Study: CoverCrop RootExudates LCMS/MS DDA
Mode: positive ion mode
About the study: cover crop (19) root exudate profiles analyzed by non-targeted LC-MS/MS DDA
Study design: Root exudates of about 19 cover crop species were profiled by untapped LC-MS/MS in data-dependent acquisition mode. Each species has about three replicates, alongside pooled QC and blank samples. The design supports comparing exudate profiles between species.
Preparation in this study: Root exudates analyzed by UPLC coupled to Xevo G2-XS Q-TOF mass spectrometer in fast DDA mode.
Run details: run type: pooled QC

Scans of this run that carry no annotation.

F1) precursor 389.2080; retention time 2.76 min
[
60.0473	7
84.0816	15
86.0639	7
86.0990	8
95.0477	17
96.0825	8
110.0732	10
124.0527	6
125.0427	11
129.1015	100
130.0659	7
130.0910	6
132.0816	6
133.0578	6
148.0754	7
148.1162	6
150.0958	9
151.1335	8
158.0603	8
160.0747	6
168.1390	11
173.0895	8
185.1639	10
186.1558	11
202.1367	6
229.1369	7
307.0466	7
329.1582	11
]

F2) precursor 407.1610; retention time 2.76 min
[
100.0503	13
114.0689	18
116.0742	12
118.0570	24
120.0661	11
121.0888	12
139.0874	16
157.9825	14
158.0557	12
158.0986	12
160.0703	35
160.0817	21
161.0670	14
162.0200	13
177.0958	100
197.1106	16
212.1514	11
214.0794	16
223.1534	16
257.1358	12
263.0775	13
289.0949	12
290.1733	12
349.1087	13
354.1967	15
372.1612	16
384.1494	16
407.1612	34
]

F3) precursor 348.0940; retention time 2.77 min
[
79.0601	11
86.0078	12
110.0572	19
110.0671	25
120.0167	13
125.0275	8
126.0514	46
126.0602	39
130.0525	8
132.0097	100
132.0235	14
135.0769	8
142.0275	9
142.0332	9
145.0330	9
148.0648	13
160.0456	21
178.0671	10
185.1143	10
188.0384	36
190.0546	9
191.1028	9
196.0855	9
228.1489	9
229.0533	9
229.0631	42
247.0805	9
266.1327	8
]

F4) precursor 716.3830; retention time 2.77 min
[
118.0500	20
177.1011	44
227.1823	22
257.1271	64
257.1448	23
300.2220	33
324.1088	31
355.2255	21
355.2395	46
362.1667	100
362.1829	22
368.1627	29
381.2604	26
407.1962	23
424.2246	43
461.1590	27
466.2760	26
490.2261	70
490.2523	23
491.2390	25
537.3094	23
554.3282	62
599.2200	23
648.2474	23
698.3856	49
699.2316	29
699.3829	24
699.4122	25
]

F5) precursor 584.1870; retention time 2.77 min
[
98.0665	5
118.0373	5
124.0356	7
147.0545	10
204.0963	9
221.0885	30
221.1008	22
243.1124	13
250.1483	4
269.0894	13
315.0181	5
325.0993	100
325.1152	32
344.1258	19
344.1378	9
355.1082	4
361.1058	5
379.1098	8
408.2277	5
437.1425	6
450.1477	4
454.1498	13
454.1696	4
455.1366	5
504.7831	5
541.2364	6
550.2864	5
567.2637	6
]

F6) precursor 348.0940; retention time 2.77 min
[
86.0082	13
86.0964	14
86.1031	6
99.0309	8
105.0772	9
110.0581	11
110.0648	6
114.0448	6
126.0558	47
128.0175	8
132.0118	100
133.0183	8
142.0342	13
145.0350	6
147.0999	6
160.0480	9
166.0356	7
188.0412	6
191.1217	6
194.0996	7
215.0885	11
216.1102	8
227.1244	7
229.0598	21
229.0756	17
259.1151	15
260.0873	6
296.9900	7
]

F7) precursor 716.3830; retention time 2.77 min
[
101.0782	51
177.0945	29
219.1019	23
345.1485	31
363.1750	24
368.1601	23
376.1461	22
472.0413	21
483.2938	49
488.1585	21
490.2150	22
490.2433	40
493.1273	28
504.1370	28
526.3661	48
554.1902	34
554.3267	100
555.3444	26
588.1834	33
611.3483	31
628.2532	27
628.6034	22
638.3340	22
639.2969	23
657.2541	22
698.3882	45
700.2540	21
716.3855	100
]

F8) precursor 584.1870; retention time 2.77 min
[
96.0476	10
120.0818	13
124.0419	18
146.0633	13
147.0634	19
156.0867	17
169.0506	10
199.1089	11
221.0902	100
221.1015	70
243.1019	19
269.0958	19
282.1222	11
297.1403	11
311.1234	10
325.1014	99
325.1179	46
326.0981	16
341.1292	10
344.1232	51
402.1704	11
421.1737	25
422.1600	11
437.1552	21
455.2695	20
461.2733	18
468.2026	18
566.1895	12
]

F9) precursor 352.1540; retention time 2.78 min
[
100.1125	28
114.0645	26
114.0972	15
121.0641	14
130.0520	10
139.0925	20
144.0731	9
157.0377	16
159.1145	11
164.0764	9
185.0802	9
206.1282	16
213.0843	10
242.0899	10
246.0671	10
246.0995	10
262.1560	18
263.1287	13
263.1399	25
271.0543	10
275.1437	9
280.1628	32
281.1350	14
281.1523	100
288.1675	11
293.1624	9
296.0515	12
335.1853	18
]

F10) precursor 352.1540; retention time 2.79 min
[
91.0558	15
100.1129	34
114.0657	12
120.0836	13
121.0259	13
148.0848	9
157.0538	16
163.0860	8
172.1055	9
184.0642	9
204.0589	9
204.0705	10
220.1356	11
225.0781	10
230.0975	9
232.1067	10
241.0970	9
258.1672	19
262.1534	27
263.1424	50
280.1623	65
280.1760	17
281.1467	100
281.1604	40
293.1483	11
334.1989	11
334.2312	10
347.3975	10
]

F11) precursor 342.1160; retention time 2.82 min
[
94.0694	12
96.0864	15
105.0342	26
109.0650	12
113.0612	15
119.0702	17
136.1158	12
137.0682	24
137.0997	13
163.0515	22
167.0813	36
172.0517	11
195.0805	13
196.0999	18
197.1025	15
200.0246	16
219.0663	16
219.0793	13
220.0921	25
221.1500	11
223.0758	100
224.0780	19
236.1076	89
239.0870	12
247.0916	13
265.0873	16
279.1169	14
301.1318	14
]

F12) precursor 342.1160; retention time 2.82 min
[
117.0850	11
118.0683	10
119.0499	12
119.0709	13
119.0795	15
122.0600	11
146.0946	10
151.0720	10
153.0937	11
167.0881	31
177.0933	18
179.0900	9
195.0858	31
199.1243	9
219.0808	11
219.0922	11
222.0179	9
223.0740	100
224.0837	14
236.1083	99
253.1592	9
265.0868	26
279.0824	12
279.1156	11
282.1109	9
312.1353	9
324.0647	13
325.1732	13
]

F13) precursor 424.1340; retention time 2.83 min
[
58.0636	15
128.0716	13
139.0820	29
162.0623	17
175.1044	11
184.0621	84
185.0655	37
185.0737	74
195.0662	13
195.0990	9
232.1238	11
239.0377	10
244.0974	21
247.0052	11
249.0736	20
260.0872	10
277.0574	11
319.1062	56
321.1178	28
324.1773	11
338.1695	12
353.1617	11
364.1358	30
365.1365	23
379.1234	28
379.1388	100
380.1490	12
407.0464	14
]

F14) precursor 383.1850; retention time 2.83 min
[
84.0463	13
121.0882	12
136.0705	11
136.0804	32
145.0977	12
149.0238	65
165.0613	23
172.1205	30
186.1292	15
187.1303	35
207.0703	53
208.1583	12
224.1013	29
224.1115	12
224.1664	23
236.1259	11
240.1177	11
261.0506	14
262.1751	15
264.7903	27
265.9822	14
266.1550	19
305.1816	17
308.1919	100
365.2134	47
365.2267	21
366.1527	18
366.2082	14
]

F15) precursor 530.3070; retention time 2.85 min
[
86.0990	6
88.0296	5
112.0857	6
129.0682	6
129.0971	5
129.1063	5
165.1003	5
177.1013	5
214.1206	5
228.1839	5
229.1555	4
271.1753	22
288.1925	5
288.2062	6
327.2240	8
369.1974	5
379.2129	5
381.2486	4
382.2006	10
383.2117	8
399.2352	6
399.2614	6
400.2234	7
411.1846	4
417.2490	100
418.2525	15
]

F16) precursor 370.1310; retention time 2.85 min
[
96.0903	18
100.0750	17
107.0935	13
110.0599	13
112.0385	20
114.0912	48
132.0642	14
133.0501	12
135.1010	17
149.0257	14
152.0361	20
160.0682	20
170.0480	17
187.0972	14
209.1693	15
223.1582	13
227.1776	26
237.1196	100
243.0673	13
253.1271	31
264.1704	13
265.1164	24
265.1253	14
274.1238	15
279.1577	23
283.1250	96
296.1715	14
352.1379	16
]

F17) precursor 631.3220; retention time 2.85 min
[
143.1146	46
171.1109	58
199.0735	26
216.0955	92
216.1066	91
223.1137	36
228.1441	33
234.1062	40
234.1167	26
284.1933	48
311.1733	24
330.1382	100
331.1256	92
348.1526	85
348.1730	23
370.2580	30
386.2042	29
398.2520	24
426.1997	24
443.2169	67
443.2328	51
444.2101	83
454.2684	33
461.2437	55
462.2458	25
499.2944	60
596.3145	25
613.3331	54
]

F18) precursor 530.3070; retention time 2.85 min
[
103.0562	6
129.1009	9
175.1182	9
178.0884	7
215.1244	7
215.1390	6
242.1819	11
242.1940	14
243.1421	6
269.1184	6
271.1741	13
288.2013	24
320.0854	6
327.2193	6
343.0371	6
399.2302	10
400.2241	9
400.2382	8
417.1797	6
417.2477	100
418.2507	8
418.2666	8
419.0784	6
439.0077	6
470.1264	7
486.1614	6
496.2927	8
514.1427	6
]

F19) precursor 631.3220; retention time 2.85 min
[
143.1159	11
171.1145	21
215.0938	12
216.0991	100
228.1351	36
234.1073	29
234.1184	13
284.1982	43
329.1843	12
330.1424	69
331.1247	44
331.1368	14
348.1495	30
348.1617	16
355.0430	11
386.2088	15
398.2397	16
426.2033	12
443.2238	48
443.2490	12
444.2075	33
444.2251	27
481.2865	19
482.2641	15
499.2881	23
500.2834	10
613.3254	16
614.3245	47
]

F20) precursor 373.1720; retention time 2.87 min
[
86.0988	13
93.0702	13
107.0909	14
115.0862	12
116.0702	11
120.0835	10
124.0943	10
130.0507	100
147.0757	36
147.0824	56
148.0602	13
148.0809	13
161.1065	17
175.0941	14
177.0581	16
196.0425	10
199.1768	19
199.1856	40
207.0835	15
209.1165	16
213.1469	13
218.1070	11
225.0844	21
236.1424	16
243.1399	12
272.1510	15
339.1791	28
357.2413	10
]

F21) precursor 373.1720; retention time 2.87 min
[
86.0941	26
86.0994	35
91.0508	14
95.0530	13
102.0629	14
112.0926	12
116.0699	17
117.1080	11
120.0677	16
123.0824	22
128.0185	13
130.0496	100
139.0866	18
144.0799	16
147.0668	13
147.0802	17
181.0835	15
185.1392	28
199.1830	43
203.1192	29
220.1517	12
224.1434	14
242.1262	16
254.1479	32
260.1640	13
282.1286	23
309.1683	17
373.1744	13
]

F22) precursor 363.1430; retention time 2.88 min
[
113.0985	10
114.0578	13
121.0878	9
123.0492	9
123.1245	11
143.0703	11
155.0779	12
173.0979	9
177.0900	14
189.0662	15
203.0737	13
211.1094	13
226.1121	14
232.1406	18
240.1474	11
247.1181	9
257.0946	10
285.1821	14
286.1566	12
301.2136	14
303.1150	9
303.1441	100
303.1591	24
304.0924	10
319.2125	12
328.1216	16
346.1447	14
363.1484	11
]

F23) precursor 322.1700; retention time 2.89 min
[
118.0482	9
134.0975	28
136.0821	10
137.0850	21
146.0574	13
148.1131	100
149.1136	20
152.0694	11
160.0698	15
162.1245	18
174.1300	14
176.0791	15
176.1388	19
177.1535	17
178.1306	11
187.1344	11
189.1451	11
212.0667	11
212.1097	10
219.1546	11
223.0801	18
240.0883	12
258.9984	9
276.1261	26
286.0995	12
286.1394	11
304.1402	9
322.1706	50
]

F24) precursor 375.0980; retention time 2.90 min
[
98.0637	15
120.0883	15
127.0322	16
129.1026	17
138.0426	15
138.0722	15
139.1206	24
150.0911	22
179.1148	17
196.1534	15
203.0900	30
210.1246	25
210.1480	15
214.1584	16
215.1465	18
216.1358	23
227.0487	14
237.0009	18
270.2178	13
271.0398	27
289.1338	39
315.2021	14
318.1856	15
331.1288	70
331.1425	100
332.1425	25
357.2147	14
364.2014	15
]

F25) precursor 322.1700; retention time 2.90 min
[
110.0738	10
115.0415	12
122.0977	13
134.0957	22
134.1029	19
135.0832	17
136.0758	18
137.0806	19
140.0856	10
142.0815	11
148.1123	100
149.1154	12
152.0724	9
153.0712	13
160.0812	10
162.1271	19
189.0727	11
190.0938	12
203.1466	9
210.0660	10
223.0848	14
231.1252	12
233.0654	13
235.1193	10
249.1326	12
263.1530	16
266.1016	12
304.1737	13
]

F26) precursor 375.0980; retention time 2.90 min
[
95.0551	13
102.0544	19
102.0681	23
112.0550	14
123.0833	13
127.0388	38
135.0775	17
139.0421	18
151.0761	22
156.0827	19
173.1444	21
174.1498	19
175.1281	12
178.0292	19
197.0892	17
197.1276	15
199.0790	24
238.2499	14
245.0377	13
254.1337	14
263.1313	18
289.1205	26
301.8176	16
304.0985	13
315.2005	18
329.1569	15
331.1371	100
331.1563	26
]

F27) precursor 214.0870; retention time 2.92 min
[
82.0700	7
93.0489	9
96.0860	18
109.0611	5
110.0727	100
123.0783	5
124.0859	12
138.1381	4
143.0587	7
144.0800	4
169.0752	30
169.0875	10
170.0719	25
]

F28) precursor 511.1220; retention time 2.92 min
[
87.0599	12
127.0430	10
129.1158	13
139.0749	13
150.0661	10
157.1400	9
178.0869	10
182.1410	20
213.1293	11
214.0956	11
235.1156	11
252.1251	23
272.2006	12
280.1418	10
283.1015	11
284.1651	15
285.1121	17
303.1909	10
317.0844	100
317.1031	31
325.2062	17
326.1001	14
330.8436	14
348.1624	10
379.1011	13
467.1548	10
468.1946	14
468.2087	23
]

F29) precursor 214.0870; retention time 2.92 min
[
59.0535	14
74.0573	9
79.0566	19
83.0931	10
84.0844	19
91.0536	10
96.0839	14
98.0960	15
103.0546	11
109.0708	24
110.0717	100
112.1207	15
113.0621	9
123.0817	31
126.0800	20
134.0983	11
139.0730	12
143.0637	46
143.0693	15
153.0455	17
153.0536	18
154.0690	10
169.0752	84
169.0848	14
170.0700	82
170.0822	27
171.1281	9
172.0828	15
]

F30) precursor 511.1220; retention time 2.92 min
[
112.0836	32
114.0635	54
166.0586	99
177.0985	46
187.0687	45
202.1143	30
203.0854	32
213.1084	32
215.1505	51
244.1351	30
261.1383	32
278.1537	57
285.0951	29
314.0759	40
316.9961	34
317.0878	100
350.1213	30
360.2399	29
365.1111	36
375.2123	56
415.1551	29
430.7268	77
434.1880	29
483.6839	44
484.1804	46
491.1376	30
494.2042	57
511.1157	62
]
